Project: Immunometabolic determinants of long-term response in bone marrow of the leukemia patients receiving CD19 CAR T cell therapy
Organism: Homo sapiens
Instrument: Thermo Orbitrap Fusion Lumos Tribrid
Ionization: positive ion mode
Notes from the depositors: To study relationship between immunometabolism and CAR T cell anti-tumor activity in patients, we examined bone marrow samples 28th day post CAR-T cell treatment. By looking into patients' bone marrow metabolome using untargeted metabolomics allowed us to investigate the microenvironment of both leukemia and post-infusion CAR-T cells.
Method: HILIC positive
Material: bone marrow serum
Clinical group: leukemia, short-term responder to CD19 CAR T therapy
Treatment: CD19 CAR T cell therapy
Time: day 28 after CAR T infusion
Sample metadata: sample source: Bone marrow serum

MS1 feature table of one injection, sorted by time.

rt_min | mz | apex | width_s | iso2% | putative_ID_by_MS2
1.82 | 291.1454 | 2.5e8 | 6 | 1 |
1.83 | 122.0964 | 4.9e6 | 8 | - | C8H12N+
1.86 | 126.0913 | 2.4e6 | 8 | - | C7H12NO+
1.86 | 83.0603 | 2.0e6 | 9 | - |
1.87 | 114.0913 | 1.9e6 | 8 | - | C6H12NO+
1.89 | 74.0964 | 2.2e6 | 3 | - |
1.90 | 142.0863 | 5.5e6 | 10 | - | C7H12NO2+
1.90 | 122.0964 | 5.0e6 | 6 | - | C8H12N+
1.90 | 187.1078 | 4.0e6 | 10 | - | C8H15N2O3+
1.90 | 114.0913 | 2.8e6 | 7 | - | C6H12NO+
1.90 | 170.0811 | 2.0e6 | 10 | - |
1.92 | 130.0651 | 1.9e6 | 9 | - |
1.95 | 122.0964 | 5.1e6 | 3 | - | C8H12N+
1.98 | 221.0922 | 5.7e6 | 24 | - | C11H13N2O3+
1.98 | 74.0964 | 2.3e6 | 3 | - |
2.01 | 154.0499 | 3.1e6 | 9 | - | C7H8NO3+
2.01 | 124.0869 | 2.9e6 | 14 | - |
2.03 | 153.0659 | 1.0e7 | 15 | - | C7H8N2O2 [M+H]+
2.13 | 74.0964 | 2.5e6 | 8 | - |
2.17 | 122.0964 | 5.2e6 | 9 | - | C8H12N+
2.21 | 782.5686 | 3.0e6 | 31 | - |
2.21 | 125.1073 | 2.9e6 | 26 | - | C7H13N2+
2.24 | 146.0812 | 4.5e6 | 9 | - | C6H12NO3+
2.24 | 318.1613 | 4.0e6 | 13 | - | C17H21FN3O2+
2.25 | 362.1512 | 1.3e8 | 15 | 2 | Levofloxacin, C18H20FN3O4 [M+H]+
2.25 | 307.1403 | 8.8e6 | 15 | - | C14H19N4O4+
2.25 | 786.5990 | 2.3e6 | 21 | - | PC 36:2, C44H84NO8P [M+H]+
2.26 | 122.0964 | 5.2e6 | 5 | - | C8H12N+
2.27 | 784.5836 | 3.4e6 | 25 | - |
2.27 | 83.0603 | 2.3e6 | 21 | - |
2.30 | 125.1073 | 3.0e6 | 7 | - | C7H13N2+
2.34 | 760.5825 | 3.0e6 | 21 | 12 | PC 34:1, C42H82NO8P [M+H]+
2.34 | 74.0964 | 2.6e6 | 7 | - |
2.35 | 758.5688 | 6.9e6 | 19 | - | PC 34:2, C42H80NO8P [M+H]+
2.35 | 145.0760 | 3.7e6 | 29 | - | C9H9N2+
2.37 | 290.0315 | 2.7e6 | 12 | - |
2.37 | 146.0601 | 2.3e6 | 43 | - | C9H8NO+
2.40 | 218.0925 | 1.2e7 | 27 | - | C11H12N3O2+
2.41 | 122.0964 | 4.8e6 | 5 | - | C8H12N+
2.49 | 122.0964 | 5.2e6 | 4 | - | C8H12N+
2.50 | 125.1073 | 3.1e6 | 26 | - | C7H13N2+
2.50 | 74.0964 | 3.1e6 | 7 | - |
2.55 | 264.1595 | 5.7e7 | 24 | 1 | C15H22NO3+
2.56 | 74.0964 | 2.8e6 | 3 | - |
2.57 | 210.9931 | 2.0e6 | 84 | - |
2.59 | 83.0603 | 2.3e6 | 7 | - |
2.61 | 122.0964 | 5.5e6 | 8 | - | C8H12N+
2.61 | 175.0866 | 2.2e6 | 18 | - | C10H11N2O+
2.62 | 83.0603 | 2.2e6 | 2 | - |
2.64 | 269.0995 | 2.6e6 | 19 | - | C17H17OS+
2.66 | 122.0964 | 5.4e6 | 5 | - | C8H12N+
2.66 | 83.0603 | 2.3e6 | 4 | - |
2.68 | 74.0964 | 3.0e6 | 6 | - |
2.74 | 83.0603 | 1.9e6 | 3 | - |
2.76 | 122.0964 | 5.2e6 | 9 | - | C8H12N+
2.78 | 794.6053 | 2.4e6 | 15 | 29 | PC O-38:5, C46H84NO7P [M+H]+
2.83 | 83.0603 | 1.9e6 | 13 | - |
2.84 | 125.1073 | 2.6e6 | 8 | - | C7H13N2+
2.87 | 102.1277 | 1.9e6 | 6 | - |
2.89 | 122.0964 | 5.2e6 | 4 | - | C8H12N+
2.89 | 768.5899 | 2.1e6 | 16 | - | PC O-36:4, C44H82NO7P [M+H]+
2.92 | 782.5694 | 2.6e7 | 16 | - |
2.94 | 102.1277 | 2.2e6 | 9 | - | C6H16N+
2.96 | 122.0964 | 5.7e6 | 7 | - | C8H12N+
2.99 | 783.5728 | 1.2e7 | 16 | - |
3.00 | 780.5536 | 2.5e6 | 15 | - |
3.05 | 784.5841 | 2.3e7 | 16 | - |
3.05 | 74.0964 | 3.1e6 | 19 | - |
3.06 | 125.1073 | 2.7e6 | 9 | - | C7H13N2+
3.08 | 786.5991 | 1.5e7 | 16 | 17 | PC 36:2, C44H84NO8P [M+H]+
3.08 | 122.0964 | 5.7e6 | 4 | - | C8H12N+
3.09 | 785.5879 | 1.1e7 | 16 | - |
3.09 | 74.0964 | 3.3e6 | 2 | - |
3.16 | 122.0964 | 6.1e6 | 5 | - | C8H12N+
3.16 | 83.0603 | 2.1e6 | 7 | - |
3.20 | 758.5691 | 5.7e7 | 17 | - | PC 34:2, C42H80NO8P [M+H]+
3.20 | 760.5823 | 1.9e7 | 17 | - |
3.20 | 74.0964 | 3.7e6 | 6 | - |
3.20 | 756.5536 | 3.4e6 | 17 | - | PC 34:3, C42H78NO8P [M+H]+
3.21 | 83.0603 | 2.1e6 | 6 | - |
3.23 | 122.0964 | 6.0e6 | 5 | - | C8H12N+
3.23 | 125.1073 | 2.9e6 | 13 | - | C7H13N2+
3.24 | 74.0964 | 4.0e6 | 2 | - |
3.24 | 184.0734 | 2.0e6 | 61 | - | C5H15NO4P+
3.30 | 732.5536 | 3.1e6 | 15 | 23 |
3.34 | 83.0603 | 2.3e6 | 10 | - |
3.36 | 122.0964 | 5.5e6 | 7 | - | C8H12N+
3.40 | 102.1277 | 2.5e6 | 21 | - | C6H16N+
3.41 | 122.0964 | 5.4e6 | 6 | - | C8H12N+
3.46 | 125.1073 | 3.1e6 | 31 | - | C7H13N2+
3.46 | 102.1277 | 2.7e6 | 7 | - | C6H16N+
3.53 | 74.0964 | 4.4e6 | 17 | - |
3.54 | 122.0964 | 5.3e6 | 10 | - | C8H12N+
3.57 | 74.0964 | 4.3e6 | 2 | - |
3.57 | 83.0603 | 2.2e6 | 5 | - |
3.58 | 151.0614 | 2.3e6 | 15 | - | C6H7N4O+
3.62 | 102.1277 | 2.7e6 | 6 | - | C6H16N+
3.65 | 269.0994 | 3.9e6 | 9 | 3 |
3.70 | 122.0964 | 5.3e6 | 5 | - | C8H12N+
3.71 | 114.0661 | 2.8e6 | 3 | - |
3.72 | 74.0964 | 4.1e6 | 5 | - |
3.79 | 74.0964 | 4.7e6 | 5 | - |
3.79 | 252.0197 | 4.1e6 | 42 | - |
3.79 | 278.1387 | 2.6e6 | 62 | - | C15H20NO4+
3.81 | 124.0869 | 2.2e6 | 105 | - |
3.85 | 122.0964 | 5.1e6 | 10 | - | C8H12N+
3.86 | 102.1277 | 2.8e6 | 17 | - | C6H16N+
3.86 | 83.0603 | 2.2e6 | 17 | - |
3.90 | 114.0662 | 1.4e8 | 3 | - | C4H8N3O+
3.97 | 74.0964 | 4.5e6 | 2 | - |
3.99 | 122.0963 | 4.7e6 | 22 | - | C8H12N+
3.99 | 114.0613 | 2.7e6 | 3 | - |
4.01 | 102.1277 | 2.3e6 | 8 | - | C6H16N+
4.08 | 74.0964 | 4.4e6 | 6 | - |
4.10 | 114.0613 | 4.3e6 | 8 | - |
4.11 | 137.0457 | 3.6e6 | 3 | - |
4.17 | 102.1277 | 1.9e6 | 4 | - | C6H16N+
4.23 | 114.0662 | 8.5e8 | 17 | - | C4H8N3O+
4.23 | 115.0629 | 9.0e6 | 21 | - |
4.23 | 102.1277 | 1.9e6 | 10 | - | C6H16N+
4.24 | 227.1252 | 6.8e7 | 20 | - | C8H15N6O2+
4.24 | 74.0964 | 4.6e6 | 14 | - |
4.24 | 136.0481 | 3.9e6 | 24 | - |
4.25 | 114.0663 | 8.0e8 | 3 | - | C4H8N3O+
4.28 | 114.0615 | 5.3e6 | 6 | - |
4.32 | 202.1801 | 7.4e6 | 13 | - | 4-Hydroxy-1-(2-hydroxyethyl)-2,2,6,6-tetramethylpiperidine, C11H23NO2 [M+H]+
4.35 | 83.0603 | 2.1e6 | 9 | - |
4.36 | 250.1048 | 3.5e6 | 13 | - |
4.42 | 122.0964 | 4.5e6 | 4 | - | C8H12N+
4.43 | 137.0458 | 1.1e8 | 12 | - |
4.43 | 83.0603 | 2.1e6 | 5 | - |
4.47 | 111.0553 | 2.0e6 | 2 | - | C5H7N2O+
4.48 | 83.0603 | 2.1e6 | 3 | - |
4.49 | 114.0662 | 3.3e7 | 3 | - | C4H8N3O+
4.49 | 116.1069 | 2.1e6 | 6 | - | C6H14NO+
4.52 | 83.0604 | 2.1e6 | 3 | - |
4.53 | 114.0662 | 2.2e7 | 3 | - |
4.55 | 116.1069 | 2.5e6 | 8 | - |
4.56 | 125.1073 | 3.4e6 | 62 | - | C7H13N2+
4.57 | 125.0709 | 2.5e6 | 11 | - | C6H9N2O+
4.62 | 125.0709 | 2.4e6 | 3 | - | C6H9N2O+
4.63 | 114.0662 | 1.3e7 | 9 | - |
4.65 | 122.0964 | 4.0e6 | 5 | - | C8H12N+
4.69 | 122.0964 | 3.8e6 | 2 | - | C8H12N+
4.69 | 83.0603 | 2.3e6 | 11 | - |
4.71 | 532.2514 | 2.0e6 | 51 | - |
4.74 | 125.0709 | 2.8e6 | 8 | - | C6H9N2O+
4.74 | 108.0556 | 2.3e6 | 5 | - | C5H6N3+
4.80 | 125.0709 | 2.4e6 | 4 | - |
4.82 | 108.0556 | 2.6e6 | 4 | - | C5H6N3+
4.87 | 108.0556 | 2.6e6 | 3 | - | C5H6N3+
4.87 | 125.0709 | 2.2e6 | 11 | - |
4.89 | 125.1073 | 2.9e6 | 13 | - | C7H13N2+
4.89 | 83.0603 | 2.5e6 | 12 | - |
4.91 | 122.0964 | 2.1e6 | 2 | - |
4.92 | 108.0556 | 2.5e6 | 2 | - | C5H6N3+
4.95 | 108.0556 | 2.7e6 | 4 | - | C5H6N3+
4.96 | 478.2928 | 2.0e6 | 61 | - | C23H45NO7P+
5.01 | 83.0603 | 2.4e6 | 14 | - |
5.06 | 125.1073 | 2.2e6 | 5 | - | C7H13N2+
5.09 | 428.3733 | 2.1e6 | 5 | - |
5.10 | 426.3580 | 1.4e7 | 4 | - | C25H48NO4+
5.10 | 74.0964 | 1.2e7 | 44 | - |
5.10 | 703.5742 | 2.7e6 | 5 | - |
5.13 | 124.0869 | 2.6e6 | 65 | - | C6H10N3+
5.14 | 424.3423 | 9.7e6 | 5 | - | C25H46NO4+
5.14 | 108.0556 | 2.8e6 | 5 | - | C5H6N3+
5.14 | 166.0723 | 2.6e6 | 10 | - | C6H8N5O+
5.16 | 400.3421 | 1.1e7 | 5 | 4 | C23H46NO4+
5.18 | 398.3265 | 2.9e6 | 4 | - | CAR 16:1, C23H43NO4 [M+H]+
5.21 | 108.0556 | 3.0e6 | 5 | - | C5H6N3+
5.22 | 247.1666 | 5.0e6 | 23 | - | C12H19N6+
5.24 | 370.2951 | 8.3e6 | 4 | - | CAR 14:1, C21H39NO4 [M+H]+
5.24 | 372.3107 | 3.8e6 | 4 | - |
5.24 | 731.6043 | 2.4e6 | 4 | - |
5.25 | 313.1548 | 5.9e6 | 7 | 3 | C18H20N2O3 [M+H]+
5.25 | 729.5899 | 4.4e6 | 4 | - | C41H81N2O6P [M+H]+
5.28 | 703.5738 | 2.4e7 | 4 | 10 |
5.28 | 701.5588 | 1.8e7 | 3 | - | C39H78N2O6P+
5.28 | 368.2794 | 6.3e6 | 3 | - | C21H38NO4+
5.29 | 689.5587 | 2.2e6 | 3 | 11 |
5.30 | 675.5428 | 9.1e6 | 3 | 9 | SM 32:1;O2, C37H75N2O6P [M+H]+
5.31 | 673.5273 | 2.5e6 | 3 | - | C37H73N2O6P [M+H]+
5.32 | 344.2794 | 5.7e6 | 4 | - |
5.32 | 356.2795 | 2.4e6 | 5 | - | CAR 13:1, C20H37NO4 [M+H]+
5.33 | 342.2638 | 6.5e6 | 5 | - | CAR 12:1, C19H35NO4 [M+H]+
5.33 | 159.0764 | 6.4e6 | 14 | - |
5.34 | 174.1026 | 3.6e6 | 5 | - |
5.35 | 111.0553 | 1.1e7 | 26 | - | C5H7N2O+
5.38 | 480.3448 | 1.4e7 | 4 | - | C24H51NO6P+
5.41 | 184.0734 | 1.1e7 | 5 | - | C5H15NO4P+
5.41 | 550.3863 | 2.1e6 | 3 | - |
5.41 | 572.3704 | 2.1e6 | 3 | - |
5.42 | 568.3393 | 3.9e6 | 3 | - |
5.42 | 570.3549 | 3.7e6 | 3 | - | LPC 22:5, C30H52NO7P [M+H]+
5.42 | 328.2483 | 3.2e6 | 5 | - |
5.43 | 316.2484 | 9.7e6 | 5 | - | CAR 10:0, C17H33NO4 [M+H]+
5.44 | 524.3706 | 2.4e8 | 4 | 5 |
5.44 | 544.3396 | 4.8e7 | 4 | - | C26H52NNaO7P+
5.44 | 546.3548 | 2.6e7 | 4 | 8 |
